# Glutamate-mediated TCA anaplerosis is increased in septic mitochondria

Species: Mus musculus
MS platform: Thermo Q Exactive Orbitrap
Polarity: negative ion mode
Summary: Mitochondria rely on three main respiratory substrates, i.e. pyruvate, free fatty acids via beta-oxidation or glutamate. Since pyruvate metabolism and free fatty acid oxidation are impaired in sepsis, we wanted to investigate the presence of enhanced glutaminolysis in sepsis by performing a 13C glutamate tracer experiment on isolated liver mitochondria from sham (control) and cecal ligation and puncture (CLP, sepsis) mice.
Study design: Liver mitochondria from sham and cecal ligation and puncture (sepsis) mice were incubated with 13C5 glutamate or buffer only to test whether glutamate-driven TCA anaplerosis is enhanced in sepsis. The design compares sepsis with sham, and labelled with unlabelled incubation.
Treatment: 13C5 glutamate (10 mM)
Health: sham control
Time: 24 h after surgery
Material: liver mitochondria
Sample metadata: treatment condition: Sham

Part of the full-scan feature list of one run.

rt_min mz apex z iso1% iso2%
12.18 212.076 4.4e6 - - -
12.18 115.921 3.8e6 - - -
12.18 116.929 3.7e6 - - -
12.18 151.063 7.5e5 - - -
12.19 211.059 2.1e5 - - -
12.20 129.056 1.3e6 1 6 -
12.20 119.035 4.2e5 - - -
12.20 151.040 1.9e5 - - -
12.22 352.159 3.8e5 - - -
12.23 115.921 4.6e6 - - -
12.28 115.921 4.2e6 - - -
12.29 116.929 4.0e6 - - -
12.30 218.140 1.4e6 - - -
12.32 151.063 6.3e5 - - -
12.32 428.060 5.6e5 1 14 -
12.33 117.929 4.8e5 - - -
12.34 212.076 4.6e6 - - -
12.34 360.072 4.5e5 - - -
12.35 116.921 5.8e5 1 9 21
12.36 121.030 1.8e6 - - -
12.36 100.934 1.1e6 - - -
12.36 130.944 1.1e6 - - -
12.36 114.934 2.2e5 - - -
12.37 99.926 1.1e6 - - -
12.37 300.194 2.3e5 1 16 -
12.38 116.929 4.1e6 - - -
12.38 132.924 2.4e5 - - -
12.40 113.926 2.3e5 - - -
12.42 212.076 4.8e6 - - -
12.46 151.063 6.1e5 - - -
12.47 98.949 2.9e5 - - -
12.50 99.045 4.4e5 - - -
12.50 119.035 3.6e5 - - -
12.51 121.030 1.9e6 1 9 -
12.52 115.921 3.3e6 - - -
12.55 151.063 5.3e5 - - -
12.63 119.035 3.0e5 - - -
12.64 233.061 4.6e5 - - -
12.69 151.063 5.0e5 - - -
12.71 255.090 2.4e5 - - -
